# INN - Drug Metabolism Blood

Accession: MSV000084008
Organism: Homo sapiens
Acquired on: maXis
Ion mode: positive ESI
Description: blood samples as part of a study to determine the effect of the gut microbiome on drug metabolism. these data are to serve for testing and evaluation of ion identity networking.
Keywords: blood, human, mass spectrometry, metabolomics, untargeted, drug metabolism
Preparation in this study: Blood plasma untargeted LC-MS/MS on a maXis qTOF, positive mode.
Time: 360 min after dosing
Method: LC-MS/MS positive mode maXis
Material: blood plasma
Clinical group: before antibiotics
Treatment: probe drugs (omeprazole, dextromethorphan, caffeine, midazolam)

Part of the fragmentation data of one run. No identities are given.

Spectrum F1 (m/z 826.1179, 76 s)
118.0615/0.024, 188.0731/0.126, 203.0545/0.019, 205.0992/0.321, 206.1006/0.085, 221.0322/0.016, 227.0827/0.038, 229.9265/0.015, 249.0596/0.023, 250.0581/0.012, 331.9516/0.013, 395.9587/0.012, 455.9903/0.012, 457.9330/0.015, 457.9729/0.016, 470.5596/0.016, 478.0135/0.016, 487.9497/0.014, 540.0059/0.045, 567.0430/0.013, 609.0579/0.017, 620.7639/0.016, 622.0265/1.000, 622.1901/0.020, 623.0344/0.095, 624.0432/0.049, 643.9843/0.050, 645.0129/0.040, 661.1716/0.016, 679.0013/0.013, 701.2222/0.015, 704.9700/0.015, 722.5099/0.016, 729.4313/0.014, 767.1849/0.011, 776.4688/0.021

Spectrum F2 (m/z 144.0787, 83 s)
84.9588/0.108, 102.9620/0.040, 117.0678/0.085, 128.0506/0.047, 144.0809/1.000

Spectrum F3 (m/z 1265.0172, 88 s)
251.0661/0.103, 644.0114/1.000, 644.9820/0.088, 645.0198/0.194, 836.0148/0.094, 900.4847/0.088, 916.4363/0.081, 979.9277/0.056, 1020.3232/0.059, 1021.7408/0.066, 1068.0475/0.059, 1109.4775/0.059, 1123.6373/0.050, 1151.9254/0.069, 1190.8425/0.056, 1201.4132/0.075, 1203.9220/0.100

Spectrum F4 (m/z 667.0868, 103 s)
175.0293/0.083, 226.9527/0.118, 311.0171/0.074, 366.8517/0.097, 391.0645/0.065, 466.9937/0.080, 518.8290/0.094, 518.9834/0.074, 520.7464/0.071, 521.0016/0.056, 527.0116/0.100, 550.6766/0.080, 621.9777/0.077, 622.0293/1.000, 665.2006/0.091

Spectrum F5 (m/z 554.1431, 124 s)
165.0715/0.082, 166.0822/0.096, 184.1006/0.353, 185.1033/0.096, 195.0226/0.322, 197.0539/0.082, 203.2203/0.138, 214.0543/1.000, 214.2164/0.045, 215.0623/0.141, 216.0585/0.169, 224.0229/0.088, 317.9943/0.048, 341.1003/0.153, 343.1049/0.056, 355.0050/0.048, 360.1029/0.045, 361.0648/0.051, 371.0454/0.079, 374.9778/0.102, 382.0757/0.068, 416.9518/0.045, 422.9929/0.079, 433.8574/0.099, 439.9096/0.065, 452.9524/0.056, 488.9994/0.065, 494.9801/0.102, 527.8056/0.045, 532.0541/0.071, 536.1273/0.082, 538.2037/0.071, 554.1398/0.489

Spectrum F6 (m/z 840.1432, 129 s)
352.9480/0.059, 406.0082/0.080, 420.2300/0.122, 422.2993/0.097, 481.8051/0.087, 643.8925/0.066, 644.0063/1.000, 645.0132/0.590, 646.0117/0.122, 649.2576/0.083, 680.8820/0.104, 702.6588/0.115, 703.7885/0.090, 735.2963/0.056, 750.8323/0.076, 754.7108/0.097, 761.1273/0.073, 808.0137/0.090, 829.8550/0.108

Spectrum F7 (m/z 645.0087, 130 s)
90.9747/0.483, 269.0435/0.283, 270.9818/1.000, 322.9728/0.483, 331.8852/0.400, 342.8912/0.600, 354.9013/0.267, 362.8379/0.367, 395.1542/0.383, 434.2158/0.283, 526.9859/0.683, 533.3421/0.450, 545.8896/0.550, 545.9982/0.450, 552.0244/0.700, 582.9102/0.467, 598.7317/0.317, 623.9704/0.584, 641.4994/0.567

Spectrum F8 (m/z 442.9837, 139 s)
121.1004/0.112, 139.0925/0.100, 198.0581/0.118, 230.9467/0.106, 231.0550/0.067, 232.9898/1.000, 233.9904/0.133, 234.9804/0.085, 267.0909/0.124, 272.0099/0.048, 312.9499/0.097, 325.1724/0.073, 341.2491/0.085, 344.9546/0.067, 397.0073/0.076, 402.8745/0.136, 428.0779/0.085, 435.7417/0.106

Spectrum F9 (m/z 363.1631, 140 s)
168.1404/0.063, 223.0843/0.069, 232.9889/0.173, 274.1421/0.060, 298.8848/0.082, 301.1416/0.089, 305.1534/0.086, 307.1431/0.050, 311.0085/0.056, 361.2354/0.188, 363.1644/1.000

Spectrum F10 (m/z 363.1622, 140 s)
138.0548/0.037, 141.9585/0.048, 156.0752/0.048, 185.1200/0.043, 226.9722/0.056, 232.9888/0.096, 233.9903/0.070, 283.9796/0.057, 285.9748/0.107, 302.9417/0.048, 305.1523/0.109, 308.1491/0.056, 335.0184/0.076, 339.2224/0.074, 361.2679/0.070, 363.1621/1.000

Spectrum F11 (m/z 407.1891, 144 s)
136.0649/0.069, 140.0621/0.034, 144.9949/0.049, 197.9173/0.039, 244.9478/0.051, 251.0121/0.044, 284.9413/0.057, 286.9273/0.032, 290.3287/0.061, 292.9589/0.049, 311.0429/0.051, 319.0181/0.056, 339.8752/0.068, 349.1819/0.088, 358.9872/0.030, 386.9868/0.034, 389.1923/0.052, 398.2447/0.029, 401.3011/0.054, 407.1902/1.000

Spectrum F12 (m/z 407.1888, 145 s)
140.0673/0.043, 145.0527/0.063, 187.1513/0.062, 201.1239/0.053, 232.9861/0.040, 247.1072/0.067, 258.2386/0.056, 261.0133/0.063, 278.1279/0.053, 283.0422/0.051, 287.0010/0.053, 293.0181/0.036, 330.0925/0.031, 332.8860/0.034, 344.8885/0.036, 345.2031/0.065, 345.9081/0.058, 346.9510/0.054, 349.1852/0.045, 371.0459/0.051, 388.2536/0.067, 401.2881/0.045, 407.1881/1.000

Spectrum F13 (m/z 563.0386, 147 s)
110.0719/0.076, 183.0236/0.049, 197.0806/0.068, 229.9744/0.062, 271.0291/0.066, 273.0403/0.045, 293.0147/1.000, 294.0132/0.248, 295.0134/0.144, 296.0194/0.055, 309.0367/0.088, 310.9770/0.033, 311.0241/0.102, 312.0270/0.057, 314.9889/0.052, 315.0995/0.064, 345.0083/0.045, 351.1457/0.045, 354.8480/0.054, 379.0204/0.045, 406.0259/0.073, 414.1646/0.057, 458.0152/0.064, 464.9030/0.061, 468.8528/0.036, 472.9794/0.049, 500.9094/0.033, 500.9842/0.054, 510.8786/0.061, 518.2483/0.045, 522.9433/0.040, 545.6823/0.055, 547.8358/0.033, 548.0057/0.050, 560.7905/0.061

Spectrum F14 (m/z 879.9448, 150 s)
126.0558/0.195, 135.0027/0.099, 151.0378/0.150, 167.0346/0.197, 173.1265/0.132, 179.0294/0.094, 183.0990/0.087, 186.0761/0.365, 197.0467/0.177, 201.1234/0.186, 204.0857/0.280, 239.1056/0.092, 256.0856/0.130, 256.1644/0.087, 274.0932/1.000, 275.0975/0.110, 292.1030/0.625, 310.1087/0.087, 448.1169/0.092, 519.7712/0.087, 521.7823/0.103, 606.9044/0.094, 622.0340/0.123, 664.7010/0.108, 762.5576/0.094, 763.3878/0.200, 766.4001/0.186, 768.6289/0.094, 806.6714/0.112, 807.1773/0.112, 807.4193/0.195, 812.4197/0.161, 812.6664/0.092, 848.0997/0.090, 853.4641/0.121, 879.9535/0.108

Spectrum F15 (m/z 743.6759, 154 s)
120.0826/0.074, 173.1302/0.093, 204.0884/0.097, 230.0795/0.082, 240.1336/0.184, 268.1188/0.082, 274.0925/0.173, 275.1586/0.087, 326.1112/0.085, 337.1513/0.076, 498.1862/0.093, 503.0753/0.082, 504.7826/0.082, 505.2642/0.095, 519.7786/0.190, 532.1273/0.080, 567.9664/0.076, 579.3101/0.106, 647.0226/0.089, 647.3414/0.104, 651.8201/0.106, 654.6304/0.078, 661.3167/0.080, 669.6872/0.087, 680.3481/0.323, 680.8419/0.188, 689.7138/0.104, 706.6085/0.112, 716.8057/0.091, 737.3436/0.108, 738.0106/0.091, 738.3430/0.131, 738.6652/0.082, 738.9669/0.085, 743.6823/1.000

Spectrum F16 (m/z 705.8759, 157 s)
83.0160/0.059, 108.0386/0.047, 121.0299/0.075, 155.0816/0.068, 167.0333/0.047, 168.0354/0.044, 173.1317/0.068, 174.1371/0.044, 197.1261/0.052, 200.1006/0.080, 201.1216/0.139, 204.0860/0.055, 222.0760/0.074, 236.1471/0.055, 271.1650/0.049, 274.0948/0.046, 347.1925/0.047, 360.1056/0.047, 381.0125/0.047, 398.2259/0.050, 401.2524/0.047, 410.2435/0.047, 455.2271/0.059, 487.0794/0.080, 519.7982/0.118, 522.2820/0.052, 540.0073/0.058, 611.3636/0.047, 640.3241/0.052, 643.8416/0.049, 644.0106/1.000, 645.0099/0.108, 646.0444/0.049, 650.8152/0.059, 695.3942/0.052, 703.8995/0.168

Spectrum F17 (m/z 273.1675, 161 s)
149.0981/0.065, 163.0083/0.052, 193.0878/0.154, 196.0320/0.082, 200.1135/0.060, 209.9585/0.104, 213.1148/0.082, 233.1456/0.122, 253.0069/0.082, 257.1986/0.084, 273.1658/1.000

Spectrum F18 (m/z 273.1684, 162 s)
132.7048/0.063, 185.1066/0.118, 185.5050/0.132, 230.2946/0.084, 273.1684/1.000

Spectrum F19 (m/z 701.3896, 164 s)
181.0292/0.056, 217.1050/0.040, 262.8945/0.022, 316.8795/0.025, 364.0540/0.038, 371.0900/0.034, 375.1326/0.021, 385.0879/0.019, 400.9128/0.034, 406.9665/0.026, 410.9643/0.035, 414.0912/0.022, 435.8601/0.026, 445.0361/0.020, 493.0215/0.027, 524.0979/0.025, 524.9891/0.024, 534.0748/0.041, 552.2977/0.034, 568.8836/0.022, 569.0258/0.026, 591.1135/0.019, 601.2598/0.025, 617.6573/0.021, 622.0399/0.018, 642.0571/0.019, 643.8940/0.025, 644.0110/1.000, 645.0090/0.180, 646.6242/0.031, 652.0989/0.033, 657.2319/0.025, 663.2032/0.021, 698.3013/0.039, 698.3739/0.040, 701.3951/0.271

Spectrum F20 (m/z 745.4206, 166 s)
125.0349/0.125, 246.9757/0.071, 290.8117/0.105, 294.9257/0.068, 311.0109/0.098, 334.9454/0.074, 380.0005/0.091, 404.9357/0.139, 405.2332/0.095, 416.8895/0.101, 435.1073/0.088, 435.1652/0.108, 465.2440/0.101, 468.8950/0.068, 478.0108/0.128, 547.9577/0.081, 566.8389/0.112, 566.9074/0.115, 573.1862/0.074, 584.4621/0.108, 596.0240/0.084, 602.8138/0.074, 609.6055/0.084, 612.8914/0.078, 620.7671/0.095, 622.8390/0.068, 630.8979/0.071, 632.8969/0.091, 642.9786/0.084, 644.0154/0.247, 656.9231/0.101, 657.9651/0.074, 706.5462/0.088, 741.4941/0.084, 742.9844/0.068, 745.4211/1.000

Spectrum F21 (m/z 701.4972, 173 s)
82.9451/0.056, 136.0479/0.062, 192.0397/0.064, 217.0860/0.105, 230.9011/0.043, 260.9383/0.072, 269.1418/0.064, 311.0244/0.058, 313.1088/0.045, 320.9795/0.072, 350.2137/0.056, 391.9911/0.064, 429.1631/0.060, 455.0221/0.052, 465.2415/0.081, 471.0573/0.041, 512.9005/0.041, 526.2163/0.064, 541.5825/0.095, 545.1100/0.054, 547.7637/0.054, 551.9167/0.043, 566.9082/0.041, 568.7160/0.062, 595.5148/0.052, 602.3058/0.050, 610.0303/0.048, 636.9687/0.068, 642.3141/0.064, 643.9158/0.050, 644.0125/1.000, 645.0057/0.153, 670.0090/0.043, 683.3416/0.087, 686.8722/0.041, 701.4946/0.360

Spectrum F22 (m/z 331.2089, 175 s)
149.1264/0.064, 150.0665/0.064, 173.1390/0.076, 191.0849/0.078, 217.1208/0.078, 226.9454/0.056, 227.1817/0.042, 240.0915/0.082, 255.1141/0.098, 256.9959/0.048, 270.8756/0.046, 271.2089/0.060, 287.1383/0.048, 329.1171/0.064, 329.1964/0.068, 331.2113/1.000

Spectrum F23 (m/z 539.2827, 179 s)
123.0405/0.072, 179.1432/0.120, 239.1789/0.111, 245.1594/0.097, 247.1316/0.072, 253.1947/0.097, 261.1404/0.111, 263.2068/0.064, 265.1524/0.139, 271.2067/0.086, 283.2036/0.106, 286.1149/0.050, 291.0844/0.075, 293.1844/0.100, 317.2117/0.114, 329.2021/0.050, 331.2036/0.050, 345.2362/0.061, 346.2427/0.070, 348.2275/0.070, 363.2579/0.178, 364.2489/0.089, 365.2265/0.148, 370.2327/0.128, 393.9891/0.070, 440.0443/0.089, 443.0290/0.061, 454.9090/0.064, 460.9788/0.086, 489.2429/0.053, 493.1271/0.056, 495.0759/0.070, 503.2146/0.050, 537.2755/0.206, 537.3243/1.000, 539.2862/0.337

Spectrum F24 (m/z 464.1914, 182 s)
80.9436/0.043, 114.9645/0.068, 137.0526/0.059, 141.0190/0.092, 145.0819/0.045, 203.0693/0.546, 205.0803/0.037, 217.1206/0.026, 222.8863/0.037, 251.1262/0.047, 263.1228/0.037, 271.2079/0.037, 288.1618/1.000, 289.1635/0.271, 299.1354/0.052, 308.2551/0.042, 313.1136/0.029, 325.2565/0.052, 327.1880/0.034, 333.1481/0.027, 337.2463/0.042, 345.1109/0.027, 346.8811/0.027, 361.0529/0.056, 374.1032/0.036, 382.9269/0.034, 388.9624/0.070, 390.2686/0.042, 390.4782/0.055, 396.0479/0.040, 396.1364/0.046, 434.0034/0.036, 439.9853/0.033, 440.1165/0.032, 448.3624/0.070, 461.2927/0.049

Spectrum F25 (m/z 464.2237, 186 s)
151.9839/0.055, 183.1015/0.048, 183.1170/0.059, 197.0936/0.036, 203.0660/0.051, 229.0848/0.044, 234.0539/0.059, 271.2106/0.060, 275.0627/0.076, 285.1260/0.057, 288.1580/0.138, 289.1515/0.048, 297.1272/0.100, 298.1253/0.044, 299.1043/0.051, 299.1325/0.060, 316.1476/0.059, 332.0712/0.040, 334.1562/0.041, 337.1170/0.063, 337.2528/0.068, 339.0612/0.043, 361.2285/0.040, 364.1928/0.059, 374.0924/0.040, 383.9675/0.038, 390.1861/0.087, 405.0055/0.044, 432.1768/0.040, 439.1542/0.035, 444.1525/0.036, 446.2155/0.038, 447.2376/0.070, 449.9435/0.082, 462.2746/0.057, 464.2184/1.000

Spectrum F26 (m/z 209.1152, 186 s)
146.0438/0.086, 155.0531/0.116, 190.0466/0.116, 209.1155/1.000

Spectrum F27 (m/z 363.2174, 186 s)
120.0789/0.063, 121.0641/0.212, 153.0715/0.043, 160.1168/0.050, 163.0323/0.052, 169.1040/0.058, 171.1193/0.193, 172.0329/0.050, 177.1262/0.058, 182.1084/0.058, 189.0454/0.049, 195.0167/0.045, 223.1485/0.058, 231.1387/0.047, 241.1530/0.072, 248.9499/0.065, 254.0595/0.050, 256.9759/0.063, 263.1917/0.068, 264.0486/0.068, 269.1463/0.068, 269.1878/0.119, 281.1821/0.133, 297.1720/0.068, 298.1564/0.135, 299.1690/0.056, 300.1989/0.063, 309.1779/0.083, 311.2133/0.085, 320.9514/0.059, 325.0781/0.076, 327.2014/0.246, 335.1611/0.052, 343.1963/0.054, 346.0794/0.067, 363.2159/1.000

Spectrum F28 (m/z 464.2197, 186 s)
141.1267/0.055, 146.8569/0.063, 158.9662/0.051, 198.1236/0.085, 218.9087/0.046, 223.0713/0.101, 226.1545/0.069, 245.0911/0.048, 248.8092/0.051, 253.1920/0.069, 269.1291/0.069, 288.1619/0.123, 297.1225/0.269, 298.0875/0.067, 298.1247/0.081, 298.9304/0.055, 301.0528/0.051, 318.9771/0.087, 331.1715/0.069, 345.9579/0.053, 369.0519/0.075, 386.2043/0.053, 386.2569/0.069, 399.1332/0.095, 402.9186/0.053, 405.2044/0.049, 411.0549/0.051, 412.2970/0.048, 419.9794/0.069, 420.0261/0.061, 427.0713/0.051, 444.0961/0.059, 446.2122/0.105, 447.2339/0.180, 461.6614/0.065, 464.2182/1.000

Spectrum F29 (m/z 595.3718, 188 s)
80.9448/0.091, 147.1115/0.114, 149.0185/0.108, 207.0302/0.098, 235.1254/0.098, 255.2153/0.088, 274.0681/0.085, 284.1154/0.114, 288.9567/0.078, 303.1143/0.052, 323.2413/0.114, 342.0134/0.091, 348.0421/0.088, 400.3384/0.078, 401.0914/0.134, 409.2628/0.088, 421.3101/0.144, 433.9902/0.105, 470.9843/0.108, 487.1526/0.190, 493.0600/0.062, 505.0484/0.091, 508.0727/0.065, 509.2305/0.088, 513.0156/0.108, 529.9048/0.069, 530.8879/0.065, 540.2542/0.150, 554.8231/0.098, 563.1095/0.075, 573.0386/0.085, 587.2496/0.088, 587.9010/0.062, 592.2626/0.082, 592.3893/0.085, 595.3635/1.000

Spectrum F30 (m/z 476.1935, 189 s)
112.0738/0.095, 113.0782/0.087, 141.0202/0.104, 151.0525/0.095, 164.9174/0.082, 169.0707/0.079, 170.0683/0.087, 187.0754/0.082, 189.1273/0.084, 201.0539/0.278, 205.1250/0.095, 215.0704/0.379, 216.0708/0.076, 217.0844/0.084, 239.0474/0.098, 249.1569/0.076, 256.0727/0.123, 277.2190/0.104, 286.1235/0.101, 300.1593/1.000, 301.1649/0.379, 302.1676/0.153, 303.1507/0.071, 346.9884/0.068, 360.8738/0.076, 391.0500/0.068, 392.1126/0.076, 411.0700/0.090, 415.0964/0.090, 420.1298/0.068, 431.9905/0.098, 443.0897/0.071, 443.4930/0.109, 471.0411/0.071, 472.1880/0.082, 476.1930/0.477

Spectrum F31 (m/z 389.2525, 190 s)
149.0251/0.051, 180.9846/0.046, 211.1913/0.049, 222.0854/0.061, 283.0535/0.059, 297.1088/0.032, 324.0957/0.047, 325.0076/0.061, 327.2082/0.044, 347.0285/0.062, 365.0908/0.054, 371.2650/0.066, 387.2299/0.061, 389.2521/1.000

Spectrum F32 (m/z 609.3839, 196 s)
83.0189/0.083, 141.0185/0.121, 199.0283/0.083, 236.9823/0.065, 262.8597/0.058, 285.1817/0.070, 312.9443/0.083, 394.2211/0.045, 398.8958/0.058, 413.2773/0.093, 413.3002/0.088, 415.0925/0.045, 442.2596/0.045, 448.2376/0.068, 462.9914/0.075, 466.9360/0.111, 468.1859/0.068, 469.7839/0.053, 474.5630/0.053, 478.1039/0.080, 495.1288/0.080, 502.5889/0.053, 509.2346/0.063, 514.1888/0.070, 515.1484/0.060, 525.0101/0.045, 548.0585/0.063, 553.2664/0.070, 566.8677/0.050, 570.9029/0.058, 584.5045/0.053, 605.9990/0.068, 606.2352/0.063, 606.3594/0.068, 607.2971/0.078, 609.3815/1.000

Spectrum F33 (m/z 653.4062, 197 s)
201.0019/0.055, 249.0773/0.066, 254.8235/0.087, 282.0001/0.077, 329.1820/0.073, 332.7988/0.071, 334.7256/0.071, 346.0166/0.082, 348.9583/0.073, 382.8572/0.073, 390.9716/0.073, 421.0164/0.064, 429.2404/0.075, 436.7508/0.089, 439.1504/0.100, 454.0547/0.064, 471.9689/0.100, 472.9849/0.061, 475.2863/0.096, 475.3517/0.057, 492.1620/0.073, 555.2554/0.061, 579.3766/0.075, 581.1530/0.080, 582.7929/0.073, 582.9710/0.077, 592.8126/0.073, 594.9189/0.059, 609.2693/0.080, 633.8550/0.064, 641.5107/0.061, 645.2381/0.061, 650.3483/0.093, 650.9978/0.064, 651.3760/0.093, 653.4038/1.000

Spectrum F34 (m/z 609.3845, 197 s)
158.9666/0.048, 180.0915/0.040, 270.0562/0.048, 275.1064/0.042, 285.1082/0.048, 287.1481/0.075, 303.1598/0.048, 307.0003/0.046, 327.2720/0.065, 335.8918/0.067, 347.1605/0.048, 358.1363/0.050, 372.9343/0.036, 390.7824/0.038, 423.0697/0.075, 430.9239/0.046, 434.3484/0.050, 435.1479/0.109, 450.2522/0.036, 450.9935/0.048, 462.0166/0.050, 469.0687/0.059, 472.9330/0.084, 474.2004/0.130, 486.9247/0.046, 487.8575/0.052, 502.1771/0.069, 509.2336/0.054, 510.0149/0.082, 528.0272/0.067, 548.2151/0.040, 564.2657/0.069, 565.0737/0.052, 567.1081/0.056, 607.3149/0.103, 609.3795/1.000

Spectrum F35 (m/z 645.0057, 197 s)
159.0452/0.536, 205.1491/0.697, 215.1774/0.572, 219.1426/0.518, 257.0830/0.536, 283.0982/0.572, 294.9084/0.697, 294.9374/0.321, 315.1017/0.607, 347.1037/1.000, 350.9955/0.429, 353.8534/0.572, 380.8746/0.554, 412.8448/0.339, 447.1845/0.339, 459.0258/0.554, 466.3312/0.429, 468.2725/0.339, 479.0858/0.714, 485.2741/0.607, 499.1945/0.411, 505.1607/0.286, 507.0227/0.607, 513.2176/0.500, 513.6053/0.625, 537.1141/0.554, 555.8552/0.536, 566.3364/0.375, 583.2537/0.697, 585.2568/0.572, 597.2368/0.393, 605.9296/0.554, 607.0152/0.375, 610.1124/0.375, 610.7148/0.893, 642.2285/0.393

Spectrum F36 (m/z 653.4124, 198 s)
210.9690/0.080, 225.1835/0.096, 265.0924/0.068, 288.8698/0.093, 315.1446/0.062, 319.9404/0.120, 320.8612/0.142, 330.1644/0.086, 375.2478/0.065, 404.0216/0.071, 415.0049/0.096, 446.7275/0.068, 471.1251/0.074, 471.8497/0.077, 472.3002/0.062, 478.2302/0.102, 480.2006/0.071, 481.1310/0.059, 518.8140/0.086, 520.2411/0.086, 532.4964/0.071, 551.0114/0.083, 558.0109/0.086, 565.9835/0.059, 578.9016/0.099, 586.9688/0.123, 590.9991/0.071, 593.2399/0.059, 604.8380/0.052, 610.2871/0.062, 617.9567/0.065, 619.5366/0.080, 650.3744/0.096, 651.3709/0.154, 653.4079/1.000

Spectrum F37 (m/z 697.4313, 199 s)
218.9390/0.076, 236.1553/0.082, 322.9004/0.108, 330.9988/0.060, 347.8919/0.095, 353.1238/0.136, 362.8662/0.066, 380.8979/0.089, 385.1035/0.095, 387.0341/0.095, 400.0297/0.095, 406.8180/0.114, 443.1517/0.063, 448.9261/0.123, 462.8990/0.101, 480.1490/0.133, 494.3342/0.089, 499.8787/0.082, 504.2473/0.063, 521.3211/0.063, 522.2783/0.076, 523.2864/0.076, 542.0649/0.098, 544.8675/0.073, 565.9380/0.155, 575.2109/0.076, 597.3884/0.063, 610.9839/0.070, 634.9041/0.089, 636.6220/0.066, 639.0509/0.117, 652.7369/0.079, 675.1125/0.101, 676.7622/0.165, 681.3009/0.073, 697.4297/1.000

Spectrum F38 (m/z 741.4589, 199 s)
195.0663/0.092, 225.1458/0.109, 253.1989/0.079, 271.2045/0.096, 294.8156/0.129, 299.6934/0.145, 312.2216/0.053, 337.0569/0.083, 338.2230/0.059, 347.0953/0.053, 352.1686/0.059, 366.8475/0.063, 378.6992/0.129, 407.0263/0.135, 411.1433/0.086, 428.9609/0.083, 442.1304/0.066, 453.7704/0.092, 519.0739/0.069, 577.7021/0.076, 578.8470/0.073, 579.6099/0.129, 582.2114/0.089, 602.1567/0.053, 605.2682/0.089, 634.6447/0.079, 642.3041/0.083, 644.0062/0.155, 645.0198/0.076, 665.2517/0.106, 676.2797/0.083, 707.3111/0.096, 739.2740/0.063, 741.4623/1.000

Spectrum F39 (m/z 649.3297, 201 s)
156.1003/0.317, 164.9188/0.069, 173.1257/0.150, 187.0026/0.114, 206.9243/0.069, 219.1347/1.000, 220.1339/0.086, 225.0893/0.092, 269.1236/0.086, 271.2012/0.158, 272.2073/0.097, 288.9385/0.142, 300.1412/0.086, 314.1729/0.092, 335.0529/0.075, 340.0522/0.078, 355.0804/0.131, 357.0915/0.067, 359.0209/0.069, 366.9227/0.094, 413.1223/0.069, 439.2264/0.078, 453.2670/0.064, 474.2241/0.064, 480.9535/0.064, 485.9523/0.089, 557.1181/0.075, 561.0966/0.078, 561.1881/0.075, 593.0640/0.067, 598.8938/0.064, 607.2444/0.119, 608.2851/0.081, 647.2258/0.111, 647.2850/0.128, 649.3218/0.250

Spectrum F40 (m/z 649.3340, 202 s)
138.9077/0.030, 156.1010/0.352, 173.1263/0.073, 174.0658/0.048, 218.0338/0.033, 219.1348/1.000, 220.1386/0.228, 255.1100/0.050, 268.1408/0.043, 271.2012/0.038, 279.0567/0.034, 319.2285/0.047, 322.7065/0.052, 337.0579/0.034, 342.8788/0.041, 351.0161/0.038, 357.0489/0.056, 372.1427/0.036, 388.2252/0.035, 423.2499/0.033, 436.0409/0.043, 440.9415/0.037, 441.8150/0.036, 443.1438/0.042, 452.7419/0.041, 471.2237/0.037, 489.2237/0.037, 532.9958/0.038, 576.2887/0.048, 583.0243/0.041, 588.9845/0.061, 592.1268/0.033, 597.2292/0.033, 605.3254/0.042, 647.2572/0.034, 647.3515/0.033
